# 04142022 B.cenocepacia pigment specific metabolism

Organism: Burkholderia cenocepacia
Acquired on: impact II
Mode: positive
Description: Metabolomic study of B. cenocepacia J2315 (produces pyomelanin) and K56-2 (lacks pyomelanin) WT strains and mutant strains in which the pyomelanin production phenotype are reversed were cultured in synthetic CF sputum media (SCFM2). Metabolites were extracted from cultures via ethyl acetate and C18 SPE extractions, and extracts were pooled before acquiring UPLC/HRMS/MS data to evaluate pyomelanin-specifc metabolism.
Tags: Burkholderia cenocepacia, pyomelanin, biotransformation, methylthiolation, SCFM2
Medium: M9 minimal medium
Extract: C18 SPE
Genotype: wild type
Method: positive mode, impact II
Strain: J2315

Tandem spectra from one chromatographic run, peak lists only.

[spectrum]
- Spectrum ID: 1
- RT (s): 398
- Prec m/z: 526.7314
Ion m/z, intensity
230.1128, 100
70.0640, 35
284.0768, 20
215.0182, 10
231.1183, 10
213.0854, 8
217.1320, 8
155.0822, 7
245.1290, 6
183.1489, 5
133.0599, 5
229.1536, 5
86.0951, 3

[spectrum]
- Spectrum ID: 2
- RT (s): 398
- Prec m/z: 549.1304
Ion m/z, intensity
549.1307, 100
531.1169, 26
501.0718, 24
229.1537, 24
70.0641, 16
473.0763, 11
469.0999, 10
532.1195, 9
230.1133, 8
291.1450, 7
502.0744, 6
86.0954, 5

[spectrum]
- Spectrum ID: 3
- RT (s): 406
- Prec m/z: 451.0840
Ion m/z, intensity
451.0847, 100
70.0641, 15
392.0714, 11
110.0708, 9
229.1557, 9
116.0699, 9
390.0548, 8
86.0960, 5

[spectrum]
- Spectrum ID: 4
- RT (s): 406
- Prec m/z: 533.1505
Ion m/z, intensity
533.1517, 100
457.0993, 18
315.0372, 17
181.0862, 16
485.0973, 15
453.1242, 14
70.0644, 12
318.0220, 9
116.0703, 7
518.1320, 7
393.1542, 6
261.0055, 5

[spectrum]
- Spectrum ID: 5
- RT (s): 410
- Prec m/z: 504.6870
Ion m/z, intensity
261.0070, 100
503.1415, 70
291.1455, 56
199.0251, 26
244.1659, 22
215.0199, 22
227.0199, 21
263.0033, 15
70.0639, 13
262.0099, 11
217.1336, 11
211.9962, 11
317.0523, 10
292.1487, 9
233.0955, 9
245.9832, 8
147.1132, 7
485.1317, 7
261.0941, 7
167.0160, 7
181.0856, 6
303.1450, 5
123.0664, 5
213.0040, 5
129.1013, 5
181.0309, 5
185.0919, 5
475.1478, 4

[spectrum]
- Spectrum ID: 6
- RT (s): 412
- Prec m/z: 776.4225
Ion m/z, intensity
245.1135, 100
776.4249, 39
725.4199, 31
230.1131, 15
726.4252, 11
70.0641, 11
246.1172, 11
583.3244, 10
296.1977, 10
331.1605, 9
229.1550, 9
197.1281, 8
342.1809, 7
455.2658, 5
86.0959, 5
626.3512, 5
395.2663, 5
355.1610, 4
101.0699, 4
261.0076, 4
707.4049, 4
584.3250, 4
397.2451, 4
291.1459, 4
148.0599, 3

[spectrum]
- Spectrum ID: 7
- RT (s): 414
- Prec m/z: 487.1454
Ion m/z, intensity
487.1458, 100
457.0998, 41
472.1219, 16
393.1377, 14
471.1162, 13
458.1024, 9
429.1052, 6
411.0945, 6
453.1050, 5
70.0643, 5
426.1180, 4
473.1243, 4
459.0984, 3
441.1054, 3
443.1207, 3
442.0762, 3
394.1412, 3
215.0198, 2
409.1340, 2
454.1096, 2
118.0854, 2
425.1104, 2
72.0795, 2
427.0917, 1
430.1090, 1

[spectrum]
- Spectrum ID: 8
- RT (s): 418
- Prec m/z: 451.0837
Ion m/z, intensity
451.0850, 100
390.0581, 10
433.0764, 9
418.0502, 9
359.0892, 8
392.0716, 8
391.0626, 7
386.0794, 7
70.0647, 6
229.1537, 5
373.1084, 4
403.0821, 4
387.0796, 3
364.0796, 3
110.0716, 3
215.0193, 3
407.0933, 3
116.0705, 3
404.0858, 3

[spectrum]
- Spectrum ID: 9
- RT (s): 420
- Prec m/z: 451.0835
Ion m/z, intensity
451.0851, 100
359.0891, 11
390.0560, 10
392.0736, 10
433.0758, 9
418.0487, 8
386.0811, 7
373.1074, 5
70.0641, 5
364.0778, 4
391.0629, 4
245.0319, 4
110.0704, 3
407.0952, 3
404.0903, 3
229.1549, 3
405.0823, 3

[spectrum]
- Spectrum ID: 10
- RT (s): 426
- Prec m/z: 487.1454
Ion m/z, intensity
487.1462, 100
457.1000, 33
472.1234, 11
471.1142, 11
393.1380, 10
458.1028, 6
411.0958, 5
453.1051, 4
429.1043, 4
70.0636, 3
443.1201, 3
426.1184, 3
473.1241, 3
459.0984, 2
442.0759, 2
394.1450, 2
441.1047, 2
409.1327, 2
261.0077, 2
454.1105, 2
425.1088, 2

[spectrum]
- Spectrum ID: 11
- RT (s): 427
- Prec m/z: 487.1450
Ion m/z, intensity
487.1463, 100
457.1001, 39
472.1229, 15
393.1382, 13
471.1150, 10
458.1032, 7
411.0935, 6
453.1051, 6
429.1046, 5
426.1184, 4
459.1014, 4
473.1263, 4
441.1085, 3
442.0801, 3
70.0643, 3
409.1340, 3
394.1426, 3
261.0072, 3
425.1104, 2
319.0674, 2
454.1093, 2

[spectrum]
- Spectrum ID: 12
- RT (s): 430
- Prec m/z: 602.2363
Ion m/z, intensity
229.1543, 100
261.0069, 76
342.2382, 64
602.2371, 57
199.0245, 30
227.0202, 26
70.0640, 22
86.0956, 15
230.1579, 11
262.0099, 10
245.9831, 10
183.1489, 10
211.9952, 9
343.2419, 9
211.1434, 9
263.0021, 5
213.0019, 5

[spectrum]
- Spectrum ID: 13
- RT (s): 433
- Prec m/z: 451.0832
Ion m/z, intensity
451.0843, 100
433.0738, 14
418.0499, 13
386.0786, 12
359.0744, 9
390.0560, 7
70.0645, 5
407.0959, 5
405.0785, 4
415.0668, 4

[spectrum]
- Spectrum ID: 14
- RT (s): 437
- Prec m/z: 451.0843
Ion m/z, intensity
451.0840, 100
433.0731, 24
110.0712, 9
70.0639, 8
386.0778, 7
418.0491, 6
229.1549, 5

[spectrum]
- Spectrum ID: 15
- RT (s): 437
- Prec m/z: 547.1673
Ion m/z, intensity
291.1448, 100
261.0070, 41
181.0853, 40
363.0398, 28
199.0239, 25
227.0193, 25
474.1390, 24
473.1310, 15
211.9952, 12
245.9834, 11
547.1664, 9
459.1145, 9
521.1329, 7
232.0968, 7
123.0661, 6
441.1590, 6
347.0629, 5
531.1177, 5
300.0286, 5
427.1430, 4
213.0039, 3
230.1149, 3

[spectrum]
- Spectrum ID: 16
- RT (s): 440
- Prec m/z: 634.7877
Ion m/z, intensity
230.1138, 100
261.0079, 22
70.0641, 15
231.1174, 10
213.0871, 9
634.7890, 8
226.1197, 5
133.0601, 5
468.2449, 4
567.3161, 4
86.0964, 4
72.0805, 3
339.2036, 3

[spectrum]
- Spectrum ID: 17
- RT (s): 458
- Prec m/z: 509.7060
Ion m/z, intensity
261.0064, 100
70.0639, 28
199.0237, 22
227.0190, 21
118.0857, 16
344.1807, 13
262.0100, 13
263.0031, 12
217.1325, 11
199.1066, 11
227.1019, 10
211.9956, 10
245.9838, 7
245.1282, 6
72.0797, 6
229.1169, 5
213.0023, 5
201.0206, 3
228.0217, 3
120.0794, 3
268.1650, 3

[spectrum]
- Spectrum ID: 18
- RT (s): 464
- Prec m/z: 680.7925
Ion m/z, intensity
230.1131, 100
261.0065, 28
70.0643, 19
337.2232, 10
680.7922, 10
231.1161, 7
217.1328, 6
183.1496, 5
365.2197, 5
133.0599, 5
263.0031, 5
181.0852, 5
262.0098, 4
227.0198, 4
245.1281, 4
213.0872, 4
252.1337, 4

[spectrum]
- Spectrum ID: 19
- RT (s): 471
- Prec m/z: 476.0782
Ion m/z, intensity
476.0803, 100
430.0748, 60
384.0693, 52
412.0643, 38
431.0780, 14
385.0729, 12
413.0681, 8
356.0741, 5
343.0670, 5
432.0775, 3
386.0711, 3
458.0699, 3
414.0677, 2
328.0793, 2

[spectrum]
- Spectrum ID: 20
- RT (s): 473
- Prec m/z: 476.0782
Ion m/z, intensity
476.0796, 100
430.0748, 62
384.0690, 55
412.0638, 40
431.0780, 14
385.0724, 12
413.0676, 9
356.0737, 7
343.0662, 6
432.0762, 3
386.0721, 3
458.0701, 3
414.0663, 2
383.0612, 2

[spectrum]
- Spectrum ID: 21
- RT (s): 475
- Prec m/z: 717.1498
Ion m/z, intensity
717.1514, 100
503.1414, 53
455.1385, 34
504.1455, 14
441.1232, 14
456.1416, 12
475.1461, 8
70.0642, 5
245.1124, 4
428.1537, 4
291.1449, 4
457.1376, 4
505.1377, 4
229.1544, 3
413.1283, 3

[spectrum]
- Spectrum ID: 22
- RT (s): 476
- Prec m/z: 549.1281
Ion m/z, intensity
549.1294, 100
230.9967, 29
291.1454, 17
501.0726, 13
531.1199, 11
261.0074, 8
199.0245, 8
469.1003, 7
227.0196, 6
473.0778, 6
181.0856, 6
203.0020, 6
441.1071, 5
487.1096, 5
427.1442, 4
359.1357, 4
455.1374, 4
230.1134, 4
470.0991, 4
474.1394, 4
502.0755, 3
245.9840, 3
231.9987, 3
363.0401, 3
413.1278, 3
532.1226, 3
215.9730, 3
459.1164, 3

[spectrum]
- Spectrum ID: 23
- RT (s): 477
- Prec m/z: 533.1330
Ion m/z, intensity
533.1345, 100
503.0889, 23
485.1311, 14
457.0822, 9
517.1033, 8
504.0899, 6
439.1265, 4
518.1072, 4
499.0949, 3
505.0874, 3
486.1371, 3
475.0934, 3
181.0859, 2
472.1071, 2
458.0854, 2
519.1064, 2
531.1766, 2
489.1070, 2
469.0999, 1
331.0691, 1
451.1439, 1
473.0797, 1
487.0938, 1
500.0973, 1
470.1047, 1
488.0673, 1
424.1011, 1
366.0644, 1

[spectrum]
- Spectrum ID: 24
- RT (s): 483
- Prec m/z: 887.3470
Ion m/z, intensity
887.3493, 100
383.2292, 100
261.0076, 87
229.1546, 73
286.1768, 28
245.1290, 22
217.1335, 20
384.2325, 19
330.0662, 15
262.0103, 12
155.0816, 11
263.0045, 10
70.0643, 8
230.1581, 8
227.0206, 7
530.2991, 6
399.2044, 6
199.0248, 5
337.2227, 5
627.3503, 5
252.1342, 4
287.1790, 4
270.1440, 3
218.1371, 3
246.1319, 3

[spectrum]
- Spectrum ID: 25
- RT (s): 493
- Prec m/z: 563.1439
Ion m/z, intensity
563.1436, 100
181.0853, 96
363.0397, 79
232.0962, 17
300.0287, 16
364.0428, 14
531.1176, 9
365.0363, 8
182.0890, 8
332.9926, 5
348.0158, 3
315.0369, 3
532.1204, 3

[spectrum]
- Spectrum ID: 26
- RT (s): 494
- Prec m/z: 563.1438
Ion m/z, intensity
563.1424, 100
181.0851, 95
363.0388, 75
232.0960, 16
300.0288, 15
364.0415, 13
182.0886, 9
531.1176, 9
365.0376, 7
332.9921, 4
348.0157, 3

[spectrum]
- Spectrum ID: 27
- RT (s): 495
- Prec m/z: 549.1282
Ion m/z, intensity
549.1273, 100
230.9952, 34
181.0850, 22
474.1362, 15
363.0383, 14
473.1300, 10
203.0019, 8
469.1515, 6
547.1104, 6
215.9729, 5
261.0057, 4

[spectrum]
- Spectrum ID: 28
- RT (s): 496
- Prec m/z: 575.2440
Ion m/z, intensity
261.0064, 100
229.1547, 53
70.0641, 30
199.0233, 20
227.0187, 19
383.2285, 19
217.1324, 14
575.2416, 14
245.1266, 12
262.0085, 11
263.0031, 11
155.0806, 10
286.1764, 9
235.1417, 8
245.9830, 7
230.1575, 6
211.9959, 6
263.1377, 6
183.1488, 5
120.0806, 4

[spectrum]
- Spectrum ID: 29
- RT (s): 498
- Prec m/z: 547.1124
Ion m/z, intensity
547.1130, 100
467.1387, 86
434.1584, 28
468.1412, 17
500.1168, 17
485.0930, 10
435.1618, 8
469.1437, 6
181.0850, 6
474.1394, 5
363.0406, 5
473.1297, 3
230.9980, 3

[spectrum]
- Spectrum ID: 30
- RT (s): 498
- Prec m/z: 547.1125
Ion m/z, intensity
467.1382, 100
547.1128, 93
434.1586, 34
468.1411, 24
500.1177, 16
485.0938, 10
435.1625, 9
469.1383, 6
363.0389, 6
181.0857, 5
501.1215, 4
474.1384, 4
437.0910, 3
406.1648, 3
406.1085, 3

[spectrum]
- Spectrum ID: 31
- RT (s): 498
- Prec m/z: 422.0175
Ion m/z, intensity
422.0184, 100
324.0319, 24
330.0251, 17
362.9801, 16
328.0104, 11
376.0181, 10
329.0145, 10
377.0002, 9
298.0540, 8
300.0142, 7
341.9886, 7
301.0202, 6
302.0285, 5
296.0349, 5
334.9842, 5

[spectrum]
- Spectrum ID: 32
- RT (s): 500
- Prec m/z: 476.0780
Ion m/z, intensity
430.0743, 100
476.0795, 65
431.0770, 20
458.0667, 11
261.0076, 6
229.1558, 6
412.0637, 5
70.0635, 5
386.0836, 4

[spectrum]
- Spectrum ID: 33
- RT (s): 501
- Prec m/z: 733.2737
Ion m/z, intensity
229.1546, 100
261.0073, 81
733.2753, 64
217.1337, 21
227.0196, 17
70.0641, 17
199.0241, 12
230.1583, 11
245.1284, 9
262.0105, 9
263.0034, 8
473.2770, 5
376.2238, 4
245.9836, 4
211.9965, 4
330.0650, 3
218.1357, 3
183.1490, 3

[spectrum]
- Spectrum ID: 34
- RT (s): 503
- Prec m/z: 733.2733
Ion m/z, intensity
229.1546, 100
261.0071, 78
733.2751, 63
217.1335, 21
70.0642, 18
227.0196, 17
199.0243, 11
230.1582, 11
262.0105, 9
245.1284, 9
263.0032, 7
473.2766, 5
183.1482, 4
376.2234, 3

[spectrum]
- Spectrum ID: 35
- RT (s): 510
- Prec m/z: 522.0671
Ion m/z, intensity
522.0659, 100
458.0518, 17
476.0602, 17
504.0568, 12
430.0605, 8
70.0634, 4

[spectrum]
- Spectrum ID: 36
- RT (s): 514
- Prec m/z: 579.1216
Ion m/z, intensity
579.1204, 100
517.1024, 94
518.1044, 23
499.1458, 19
519.1017, 10
181.0857, 8
532.1259, 7
363.0408, 5
500.1466, 3

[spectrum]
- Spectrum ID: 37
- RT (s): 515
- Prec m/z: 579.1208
Ion m/z, intensity
517.1034, 100
579.1224, 88
518.1066, 25
499.1473, 20
519.1021, 12
181.0858, 7
532.1271, 7
363.0409, 7
500.1501, 5
484.1250, 3

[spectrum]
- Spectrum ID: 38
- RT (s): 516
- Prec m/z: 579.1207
Ion m/z, intensity
517.1036, 100
579.1218, 73
518.1064, 23
499.1467, 19
519.1022, 12
181.0855, 7
532.1274, 7
363.0399, 7
500.1498, 5

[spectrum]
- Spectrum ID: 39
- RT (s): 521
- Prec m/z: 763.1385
Ion m/z, intensity
763.1405, 100
503.1420, 35
455.1394, 34
456.1429, 13
291.1453, 10
504.1425, 9
441.1228, 5
475.1500, 4
185.0090, 4
505.1405, 4
261.0073, 3
213.0035, 3

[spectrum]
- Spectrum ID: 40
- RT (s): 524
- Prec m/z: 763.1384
Ion m/z, intensity
763.1402, 100
455.1384, 49
503.1422, 40
456.1435, 15
504.1460, 10
441.1248, 9
291.1460, 5
505.1401, 5
261.0062, 4

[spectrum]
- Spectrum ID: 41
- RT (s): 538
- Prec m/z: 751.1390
Ion m/z, intensity
291.1445, 100
398.9842, 45
751.1407, 38
292.1475, 14
399.9870, 10
366.0057, 10
461.0048, 7
413.0040, 6
400.9825, 5
229.1538, 5
364.9950, 4
123.0659, 4

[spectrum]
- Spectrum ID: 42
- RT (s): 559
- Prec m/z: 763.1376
Ion m/z, intensity
763.1391, 100
181.0849, 47
745.1299, 18
698.1318, 17
697.1248, 12
683.1132, 11
746.1324, 9
699.1340, 9
232.0960, 7
437.1275, 7
731.1140, 6
455.1395, 5
747.1263, 4
651.1385, 4
700.1320, 4
563.0349, 4
182.0888, 4

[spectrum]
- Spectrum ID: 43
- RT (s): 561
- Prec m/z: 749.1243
Ion m/z, intensity
291.1461, 100
749.1265, 50
396.9699, 17
292.1493, 13
411.9926, 12
123.0659, 6
379.0126, 5
747.1095, 4
413.9887, 3
430.9917, 3
397.9735, 3

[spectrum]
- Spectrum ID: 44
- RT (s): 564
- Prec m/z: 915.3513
Ion m/z, intensity
531.1176, 100
915.3533, 63
532.1204, 28
181.0854, 20
363.0387, 12
300.0284, 12
533.1168, 11
232.0962, 7
364.0423, 3

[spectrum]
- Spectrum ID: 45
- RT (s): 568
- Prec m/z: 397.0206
Ion m/z, intensity
379.0131, 100
310.2748, 77
90.0543, 58
337.2367, 38
95.0846, 33
81.0688, 30
107.0849, 26

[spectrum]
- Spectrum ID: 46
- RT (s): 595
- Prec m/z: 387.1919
Ion m/z, intensity
175.0146, 100
331.1294, 44
387.1916, 33
83.0480, 10
332.1331, 7
176.0177, 6
275.0667, 6
227.0467, 6
101.0589, 5
147.1158, 4
71.0473, 4
231.0772, 4
193.0254, 4

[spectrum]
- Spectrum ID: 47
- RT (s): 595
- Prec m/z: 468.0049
Ion m/z, intensity
468.0045, 100
359.9801, 20
387.9751, 11
360.9890, 10
353.9883, 7
388.9778, 7
389.9755, 7
405.9869, 6
370.0189, 6
328.0086, 5
354.9967, 5
417.9694, 4
344.0411, 4
330.9801, 4
435.9785, 4
406.9930, 4
329.0154, 4
421.0524, 4
373.9971, 3
342.0245, 3
252.9974, 3
331.9843, 3

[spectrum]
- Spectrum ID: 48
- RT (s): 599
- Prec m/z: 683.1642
Ion m/z, intensity
181.0853, 100
683.1638, 85
483.0607, 29
232.0964, 22
420.0515, 14
182.0892, 9
484.0654, 7
651.1386, 7
485.0573, 4

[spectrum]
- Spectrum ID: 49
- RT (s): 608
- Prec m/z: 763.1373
Ion m/z, intensity
291.1446, 100
763.1391, 39
292.1477, 15
378.0051, 9
123.0658, 9
379.0111, 6
229.1541, 4
181.0846, 4
261.0058, 4
376.9973, 3

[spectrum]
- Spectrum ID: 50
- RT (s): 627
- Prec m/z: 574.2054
Ion m/z, intensity
261.0071, 100
199.0245, 29
227.0197, 25
314.2070, 19
262.0103, 11
201.1232, 10
263.0037, 9
245.9840, 9
211.9960, 9
574.2069, 6
213.0028, 5
214.0104, 3
155.1182, 3
197.1277, 3

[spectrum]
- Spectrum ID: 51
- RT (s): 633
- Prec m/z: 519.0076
Ion m/z, intensity
261.0069, 100
199.0242, 27
227.0194, 21
211.9962, 13
471.0056, 12
245.9836, 11
262.0096, 9
409.9773, 9
263.0034, 8
213.0022, 4
424.9994, 4
452.9945, 3
331.0132, 3
